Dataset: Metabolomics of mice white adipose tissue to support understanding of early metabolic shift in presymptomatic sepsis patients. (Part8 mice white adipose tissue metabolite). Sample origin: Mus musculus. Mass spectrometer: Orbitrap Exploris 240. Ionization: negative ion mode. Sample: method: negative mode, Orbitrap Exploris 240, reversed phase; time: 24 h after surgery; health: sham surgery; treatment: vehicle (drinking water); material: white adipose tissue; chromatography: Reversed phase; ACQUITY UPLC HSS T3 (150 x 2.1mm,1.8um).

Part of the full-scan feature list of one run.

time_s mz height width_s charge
252 93.909 3.5e4 17 -
252 188.888 3.3e4 30 -
253 352.854 7.5e4 28 -
253 164.895 4.9e4 48 -
253 463.793 4.4e4 25 1
253 461.795 3.8e4 11 1
253 187.889 3.4e4 23 -
253 295.882 4.2e4 12 -
256 234.928 9.8e4 5 -
257 232.930 1.3e5 6 -
257 380.886 4.7e4 3 -
257 279.954 4.6e4 3 -
257 234.956 4.4e4 3 -
257 255.936 3.7e4 4 -
257 426.892 2.8e4 3 -
258 117.019 6.0e4 3 -
260 178.880 3.8e4 14 -
261 253.965 3.4e4 14 -
262 184.890 2.9e4 42 -
263 455.787 4.1e4 26 -
263 98.907 4.0e4 14 -
264 324.989 5.5e4 3 -
264 180.067 4.2e4 3 -
265 350.937 4.0e4 3 -
265 325.997 3.4e4 3 -
266 309.856 5.5e4 27 -
267 238.875 1.4e5 27 -
267 293.885 1.1e5 26 -
267 133.907 9.3e4 12 -
267 148.879 9.2e4 27 -
267 195.811 7.4e4 13 -
267 228.846 7.3e4 19 -
267 165.844 7.0e4 16 -
267 85.947 5.3e4 10 -
267 230.843 5.2e4 19 -
267 119.907 5.0e4 4 -
267 285.853 4.6e4 12 -
267 192.929 4.2e4 242 -
267 157.863 4.0e4 14 -
267 159.860 3.5e4 7 -
267 216.871 3.4e4 5 -
267 101.934 3.2e4 4 -
267 179.842 2.9e4 8 -
268 197.808 1.0e5 13 -
268 203.844 3.3e4 11 -
269 103.040 6.1e4 15 -
271 193.944 1.3e5 3 -
271 203.973 9.8e4 3 -
271 231.899 8.8e4 3 -
271 250.911 7.3e4 3 -
271 219.009 6.9e4 3 -
271 305.921 5.8e4 3 -
271 260.940 5.6e4 3 -
271 225.909 5.4e4 4 -
271 315.950 4.7e4 3 -
271 210.885 4.3e4 6 -
271 254.924 3.7e4 4 -
271 185.963 3.7e4 5 -
271 393.893 3.6e4 3 -
271 264.953 3.2e4 3 -
271 191.020 5.0e4 19 -
271 287.916 4.7e4 3 -
271 192.936 3.6e4 3 -
271 202.965 2.7e4 3 -
273 250.922 1.4e5 4 -
273 296.956 1.2e5 4 -
273 265.019 7.6e4 3 -
273 313.959 7.5e4 3 -
273 286.928 7.0e4 3 -
273 276.899 6.2e4 3 -
273 303.930 4.4e4 3 -
273 271.931 3.8e4 2 -
276 405.901 1.4e5 3 -
276 359.031 1.3e5 2 -
276 371.921 9.9e4 2 -
276 390.933 8.2e4 3 -
276 365.932 5.8e4 2 -
276 385.989 5.4e4 2 -
276 445.943 5.1e4 3 -
276 407.898 4.8e4 3 -
277 375.961 5.1e4 3 -
278 115.040 2.8e4 5 -
279 259.816 3.3e4 44 -
280 230.843 6.0e4 11 -
280 210.879 3.8e4 10 -
280 165.844 7.8e4 25 -
281 173.926 1.3e5 4 -
281 144.923 1.2e5 6 -
281 283.856 8.9e4 7 -
281 119.908 8.3e4 2 -
281 85.947 6.6e4 5 -
281 295.882 4.8e4 5 -
281 101.934 3.3e4 5 -
281 130.936 3.2e4 6 -
281 99.926 2.9e4 4 -
281 115.921 2.9e4 6 -
283 136.863 1.5e5 28 -
283 408.789 2.9e4 50 -
283 316.801 5.4e4 14 -
283 178.880 5.0e4 8 -
284 257.914 9.3e4 163 -
284 159.869 6.0e4 20 -
284 484.790 4.9e4 36 1
284 556.720 4.0e4 21 -
285 153.900 8.9e4 21 -
285 212.882 4.8e4 26 -
285 183.848 1.1e5 15 -
285 231.871 1.0e5 80 -
285 189.858 8.4e4 12 -
285 240.855 5.4e4 9 -
285 141.868 4.1e4 28 -
286 297.827 5.0e4 26 -
288 436.969 9.7e4 3 -
289 461.909 8.0e4 3 -
289 471.938 4.0e4 3 -
289 137.036 2.9e4 15 -
292 466.792 4.2e4 25 -
292 98.907 4.1e4 27 -
294 116.929 1.6e5 68 -
294 122.894 5.5e4 25 -
294 433.188 1.5e5 2 -
295 285.853 4.9e4 19 -
295 199.805 4.6e4 25 -
296 242.887 6.6e4 25 -
297 533.775 4.7e4 25 -
297 611.718 4.1e4 28 -
297 279.906 3.9e4 16 -
297 134.047 2.9e4 55 -
298 133.907 9.5e4 8 -
298 119.908 4.9e4 9 -
298 203.886 4.9e4 24 -
300 201.124 1.1e5 4 -
300 201.889 8.7e4 14 -
300 157.899 4.3e4 18 -
300 224.895 4.0e4 15 -
301 286.189 7.9e4 3 -
303 427.915 1.3e5 3 -
303 429.912 1.3e5 3 -
303 256.955 1.2e5 62 -
303 335.061 1.1e5 3 -
303 414.945 6.9e4 3 -
303 512.929 6.8e4 3 -
303 383.043 6.4e4 3 -
303 366.998 6.4e4 3 -
303 395.932 5.9e4 3 -
303 469.955 4.7e4 3 -
303 389.943 4.0e4 3 -
303 431.909 3.8e4 3 -
303 410.001 3.7e4 3 -
303 461.979 3.1e4 3 -
304 511.921 5.3e4 3 -
304 479.984 3.7e4 3 -
304 397.031 3.6e4 3 -
306 257.819 9.6e4 54 -
306 227.905 6.5e4 7 -
307 228.846 9.8e4 25 -
308 201.125 5.0e4 3 -
308 275.919 4.9e4 25 -
308 202.072 4.2e4 4 -
309 240.872 5.3e4 25 -
309 259.816 3.3e4 25 -
310 275.880 6.8e4 77 -
312 187.873 1.4e5 26 -
312 242.888 7.1e4 24 -
312 102.934 6.7e4 113 -
312 238.875 1.4e5 26 -
312 195.811 1.0e5 20 -
312 189.870 9.9e4 25 -
312 293.885 9.3e4 24 -
312 143.884 6.5e4 24 -
312 289.934 3.9e4 25 -
312 203.844 3.9e4 13 -
312 210.879 3.6e4 25 -
312 255.861 3.0e4 14 -
312 232.859 2.9e4 24 -
312 244.884 2.8e4 15 -
313 197.808 1.4e5 25 -
313 148.879 1.3e5 26 -
313 283.856 8.4e4 25 -
313 265.851 7.7e4 64 -
313 199.805 6.3e4 26 -
313 122.894 5.8e4 26 -
313 285.853 4.7e4 24 -
314 255.822 1.0e5 26 -
314 179.842 3.1e4 20 -
314 304.909 2.9e4 19 -
315 298.835 4.1e4 27 -
315 252.830 3.1e4 24 -
316 267.848 5.1e4 26 -
316 223.840 3.9e4 65 -
317 144.923 1.4e5 25 -
317 213.873 1.1e5 26 -
317 123.878 1.0e5 26 -
317 165.844 9.6e4 25 -
317 119.908 8.3e4 3 -
317 230.843 7.3e4 24 -
317 91.912 6.9e4 26 -
317 265.890 6.4e4 25 -
317 226.900 6.0e4 26 -
317 171.879 5.3e4 19 -
